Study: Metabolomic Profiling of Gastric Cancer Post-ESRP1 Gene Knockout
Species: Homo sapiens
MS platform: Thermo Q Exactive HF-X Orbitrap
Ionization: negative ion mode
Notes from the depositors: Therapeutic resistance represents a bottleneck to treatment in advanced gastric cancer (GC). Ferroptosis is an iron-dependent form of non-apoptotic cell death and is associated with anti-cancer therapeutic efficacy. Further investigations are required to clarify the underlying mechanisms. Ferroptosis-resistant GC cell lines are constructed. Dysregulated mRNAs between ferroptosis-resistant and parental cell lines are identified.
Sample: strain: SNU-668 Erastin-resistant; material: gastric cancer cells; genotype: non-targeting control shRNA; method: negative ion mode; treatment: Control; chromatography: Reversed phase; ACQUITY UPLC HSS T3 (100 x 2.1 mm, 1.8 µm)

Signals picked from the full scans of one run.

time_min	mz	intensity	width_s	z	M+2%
3.60	92.927	2.7e6	3	-	-
3.60	129.055	9.6e5	8	-	-
3.60	108.901	4.6e5	14	-	-
3.61	96.959	2.5e6	1	-	-
3.62	80.974	2.3e6	4	-	-
3.63	104.953	7.5e5	28	-	-
3.64	96.959	2.6e6	3	-	-
3.64	618.207	9.0e5	3	1	-
3.66	92.927	3.0e6	4	-	-
3.66	80.974	2.2e6	2	-	-
3.66	178.050	3.9e5	4	-	-
3.66	130.086	1.8e6	4	-	-
3.66	422.156	3.8e5	2	-	-
3.66	166.923	3.1e5	79	-	-
3.67	252.087	1.3e6	3	1	-
3.68	174.955	1.0e6	76	-	-
3.68	90.986	7.6e5	9	-	-
3.68	120.954	1.2e6	19	-	-
3.68	92.927	2.9e6	2	-	-
3.69	89.007	3.4e5	10	-	-
3.69	401.203	4.2e5	3	-	-
3.70	356.182	4.8e5	4	-	-
3.70	189.870	5.0e5	92	-	-
3.70	80.974	2.3e6	3	-	-
3.70	573.324	4.8e5	3	1	-
3.71	117.928	4.7e5	47	-	-
3.72	116.071	6.9e5	91	-	-
3.72	108.901	5.6e5	7	-	-
3.72	92.927	2.8e6	2	-	-
3.72	172.097	3.1e5	3	-	-
3.74	89.039	3.4e5	5	-	-
3.74	96.969	1.5e6	9	-	-
3.76	92.927	2.9e6	2	-	-
3.76	810.821	4.9e5	3	2	-
3.76	742.823	4.3e5	2	2	-
3.76	96.959	2.6e6	7	-	-
3.76	80.974	2.4e6	5	-	-
3.77	128.891	2.2e6	2	-	-
3.77	89.039	3.2e5	2	-	-
3.77	111.019	1.6e6	15	-	-
3.77	745.336	6.3e5	3	-	-
3.77	197.859	3.2e5	7	-	-
3.78	500.308	3.4e5	4	-	-
3.78	342.167	3.0e5	10	-	-
3.79	120.954	1.2e6	7	-	-
3.79	90.986	7.6e5	3	-	-
3.80	112.985	3.9e6	44	-	-
3.80	318.109	1.4e6	3	1	-
3.80	104.953	7.6e5	8	-	-
3.80	300.099	3.7e5	2	-	-
3.80	197.756	3.0e5	3	-	-
3.80	89.007	3.2e5	4	-	-
3.81	110.925	1.4e6	22	-	-
3.81	389.146	3.5e5	3	-	-
3.82	80.974	2.4e6	2	-	-
3.82	89.039	3.7e5	7	-	-
3.83	130.086	2.0e6	16	-	-
3.83	94.924	1.8e6	2	-	-
3.84	128.891	2.3e6	1	-	-
3.84	388.200	3.7e5	6	1	-
3.84	89.008	2.9e5	4	-	-
3.84	130.983	1.5e6	58	-	-
3.85	92.927	3.2e6	6	-	-
3.85	96.959	2.4e6	2	-	-
3.85	89.039	2.9e5	2	-	-
3.86	484.240	7.1e5	3	1	-
3.86	188.092	1.3e6	3	1	-
3.86	164.838	3.4e5	4	-	-
3.87	102.956	2.2e6	16	-	-
3.87	110.925	1.6e6	2	-	-
3.87	104.959	3.7e5	26	-	-
3.88	92.927	3.3e6	2	-	-
3.88	80.974	2.5e6	6	-	-
3.88	82.971	1.2e6	32	-	-
3.88	614.759	3.8e5	2	2	-
3.89	96.959	2.2e6	1	-	-
3.89	91.019	7.7e5	5	-	-
3.89	131.070	7.2e5	4	-	-
3.89	197.859	3.1e5	7	-	-
3.89	110.925	1.6e6	4	-	-
3.89	111.019	1.5e6	9	1	-
3.90	530.246	9.3e5	3	1	-
3.90	187.873	8.1e5	112	-	-
3.90	344.182	3.3e5	3	-	-
3.90	211.830	3.9e5	106	-	-
3.91	652.210	3.2e5	3	1	-
3.92	89.008	3.2e5	5	-	-
3.93	331.086	5.3e5	4	1	53
3.93	367.050	4.3e5	3	1	76
3.93	358.198	8.5e5	3	1	-
3.93	309.104	5.0e5	3	-	-
3.93	96.959	2.4e6	3	-	-
3.93	108.901	6.5e5	15	-	-
3.93	318.145	3.0e5	5	-	-
3.94	217.865	1.3e6	102	-	-
3.94	104.953	7.7e5	3	-	-
3.94	89.039	3.2e5	3	-	-
3.94	197.860	2.9e5	2	-	-
3.95	159.065	9.4e5	4	-	-
3.96	120.954	1.4e6	9	-	-
